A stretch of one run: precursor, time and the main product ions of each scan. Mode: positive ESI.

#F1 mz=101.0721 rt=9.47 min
101.0718[100]; 83.0826[4].

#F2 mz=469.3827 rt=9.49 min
469.3759[100]; 287.1753[10]; 313.8058[9]; 254.8527[8]; 384.7747[7]; 467.3651[6]; 173.0044[6]; 421.8179[6]; 369.1017[6]; 184.9813[5]; 350.8365[5]; 369.2375[5]; 434.9695[4]; 335.0377[4]; 265.2575[1].

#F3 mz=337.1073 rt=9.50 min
321.1716[100]; 270.8959[93]; 318.1465[76]; 171.1025[66]; 190.9004[61]; 296.8870[60]; 335.1660[55]; 167.9238[36].

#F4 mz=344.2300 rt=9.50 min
327.2037[100]; 239.1462[46]; 176.0271[40]; 319.8811[34]; 298.2829[32]; 177.1130[30]; 107.9655[27]; 176.1129[26]; 80.9450[25]; 140.9846[25]; 326.2260[24]; 328.2097[23]; 231.0650[20].

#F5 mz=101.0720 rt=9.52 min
101.0718[100]; 100.1167[14]; 101.4440[2].

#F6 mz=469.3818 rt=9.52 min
469.3809[100]; 287.1686[19]; 302.8317[18]; 200.8598[13]; 332.8253[12]; 343.2245[11]; 282.8225[11]; 332.9586[10]; 300.9703[9]; 271.1019[8]; 358.8531[7]; 455.3905[7]; 376.2694[6]; 467.3687[6]; 190.9007[6]; 435.3363[5]; 401.7698[4]; 315.2565[3].

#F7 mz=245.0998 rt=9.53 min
107.9668[100]; 174.0901[50]; 118.0484[34]; 199.0710[33]; 135.9717[19].

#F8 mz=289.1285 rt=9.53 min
289.1242[100]; 220.1427[21]; 287.1124[20]; 184.8909[18]; 262.0460[15]; 235.0702[11]; 82.9445[10]; 242.1417[10]; 287.0645[7]; 242.9671[5].

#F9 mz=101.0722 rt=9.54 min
101.0733[100]; 101.1097[14].

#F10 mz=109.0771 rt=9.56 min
109.0770[100]; 99.5115[38].

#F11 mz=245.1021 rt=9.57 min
245.0991[100]; 91.9780[10]; 208.9742[9]; 172.0829[9]; 90.9775[8]; 158.9771[7]; 163.9622[7].

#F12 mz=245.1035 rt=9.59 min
124.0813[100]; 107.0575[95]; 218.1351[31].

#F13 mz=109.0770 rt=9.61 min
109.0754[100]; 100.5179[12].

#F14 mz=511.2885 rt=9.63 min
142.9413[100]; 511.2890[55]; 160.9476[44]; 144.9357[41]; 217.1387[39]; 469.3769[39]; 226.9649[36]; 181.0838[34]; 247.2367[31]; 254.2502[27]; 337.9598[27]; 470.3824[26]; 284.8156[25]; 163.9101[20]; 325.8048[18]; 206.8903[18]; 297.9838[18]; 443.1815[18].

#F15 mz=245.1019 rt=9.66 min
245.1010[100]; 187.1002[19]; 180.9702[12]; 177.0504[11].

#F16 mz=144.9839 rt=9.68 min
144.9823[100]; 121.9666[88].

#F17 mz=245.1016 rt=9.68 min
245.0976[100]; 128.1976[3].

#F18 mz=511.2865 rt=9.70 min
142.9379[100]; 509.5085[46]; 511.2868[32]; 160.9466[18]; 254.2541[9]; 282.2837[9]; 144.9344[8]; 175.9335[6]; 159.1242[6]; 470.3873[5]; 509.3853[5]; 308.8810[4]; 316.1474[4]; 469.3893[4]; 327.3541[4]; 374.9051[4]; 283.2885[4]; 216.0387[4].

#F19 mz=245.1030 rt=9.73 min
245.1005[100]; 135.9793[26]; 211.1683[15]; 176.0669[14]; 107.9667[13]; 221.0054[10]; 174.9975[10]; 108.9084[7].

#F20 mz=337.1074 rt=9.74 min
337.1067[100]; 270.9902[18]; 318.9643[4].

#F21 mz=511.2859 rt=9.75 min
142.9387[100]; 210.9224[11]; 225.2328[9]; 144.8876[8]; 305.0092[8]; 144.9355[8]; 343.9012[8]; 470.3719[8]; 343.8647[7]; 465.7849[7]; 309.9783[7]; 490.8259[7]; 448.7702[7]; 254.2493[6]; 469.3856[6]; 264.9305[6]; 204.9868[6]; 326.0927[5].

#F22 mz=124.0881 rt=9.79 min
124.0876[100]; 83.0564[1].

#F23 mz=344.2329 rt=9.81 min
327.2004[100]; 90.9790[23]; 179.1174[22]; 342.2778[18]; 151.1026[18]; 208.0440[16]; 170.0784[15]; 176.0265[15]; 239.1476[13]; 239.1257[13]; 299.2731[13]; 255.0293[11]; 328.2278[10]; 342.1969[10]; 297.1719[9]; 181.9137[8]; 245.8739[8].

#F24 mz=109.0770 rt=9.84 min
109.0755[100]; 93.0490[15].

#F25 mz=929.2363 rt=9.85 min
447.1087[100]; 918.3063[99]; 356.0687[96]; 644.4247[72]; 471.8123[72]; 869.1025[70]; 787.0456[68]; 926.6019[64]; 284.0692[59]; 763.5058[56]; 926.2733[55]; 473.8920[53]; 625.5228[51]; 497.3059[50]; 299.0525[47]; 373.0993[47]; 591.5436[45]; 862.3933[45].

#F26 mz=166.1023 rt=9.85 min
166.0998[100]; 124.0846[54]; 124.1208[20]; 125.0996[16].

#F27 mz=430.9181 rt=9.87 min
226.9502[100]; 80.9474[23]; 262.1590[23]; 362.0020[18]; 383.9995[18]; 416.2844[17]; 429.3155[17]; 158.9659[16]; 429.2790[15]; 309.2898[15]; 362.9145[14]; 429.2202[13]; 294.9329[12].

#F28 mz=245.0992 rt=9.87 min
245.0991[100]; 178.1046[27]; 158.9661[20]; 175.9535[17]; 177.0497[17]; 107.9637[16].

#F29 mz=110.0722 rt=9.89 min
110.0703[100]; 108.5172[20].

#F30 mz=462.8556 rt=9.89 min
226.9500[100]; 90.9785[40]; 294.9496[37]; 395.2126[25]; 216.9238[23]; 258.8911[22]; 426.9570[21]; 227.9541[20]; 301.0641[20]; 345.1021[19]; 158.9602[18]; 265.1930[17]; 278.9033[16]; 297.0651[15]; 338.1713[15]; 395.2460[15]; 225.0726[14]; 424.0879[12].

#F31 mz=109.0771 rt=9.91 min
109.0769[100]; 108.0848[36]; 109.5700[5].

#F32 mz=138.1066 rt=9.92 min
138.1062[100]; 97.0769[32]; 116.9709[24].

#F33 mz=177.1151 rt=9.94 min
117.0730[100]; 96.0827[67]; 161.1114[66]; 137.1041[56]; 90.9786[55]; 149.0860[47]; 135.0943[41]; 118.0695[39].

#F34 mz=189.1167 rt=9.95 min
189.1137[100]; 172.0876[31]; 171.0922[15]; 131.0843[14]; 147.9243[14]; 162.1244[13]; 162.0976[10].

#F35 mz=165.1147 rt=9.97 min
125.9905[100]; 134.9636[83]; 118.9715[73]; 136.9705[68]; 128.9690[67]; 119.0695[66]; 137.9699[65]; 102.9764[62]; 86.9552[59]; 123.0879[59]; 148.0914[56]; 153.9553[56]; 125.0832[56]; 120.9604[52]; 146.9600[48]; 145.9696[44]; 152.9761[44]; 162.0097[40].

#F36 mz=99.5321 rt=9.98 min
88.0234[100]; 97.0287[79]; 79.0183[29]; 97.0089[16]; 98.0075[12]; 91.0280[8]; 96.0110[7]; 74.9394[5]; 78.9975[4]; 87.0044[3].

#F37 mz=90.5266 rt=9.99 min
88.0232[100]; 79.0171[23]; 83.0051[9]; 75.0088[8]; 85.9907[6].

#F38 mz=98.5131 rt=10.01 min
87.0048[100]; 88.0232[96]; 96.0098[52]; 79.0184[14]; 95.0125[7]; 97.0103[7]; 90.0053[6]; 90.0203[5]; 91.0248[5]; 79.9420[5]; 86.0070[4]; 77.9995[4]; 87.9926[4]; 80.9902[3].

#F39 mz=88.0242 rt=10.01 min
79.0164[100]; 85.3445[19].

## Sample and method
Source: Homo sapiens
Mass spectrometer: maXis
Preparation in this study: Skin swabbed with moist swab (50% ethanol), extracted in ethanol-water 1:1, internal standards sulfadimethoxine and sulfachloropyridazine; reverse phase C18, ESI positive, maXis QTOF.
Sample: extract: ethanol-water 1:1; method: C18 reverse phase, ESI positive, maXis; material: facial skin swab; clinical group: healthy
Project: Shiseido skin samples
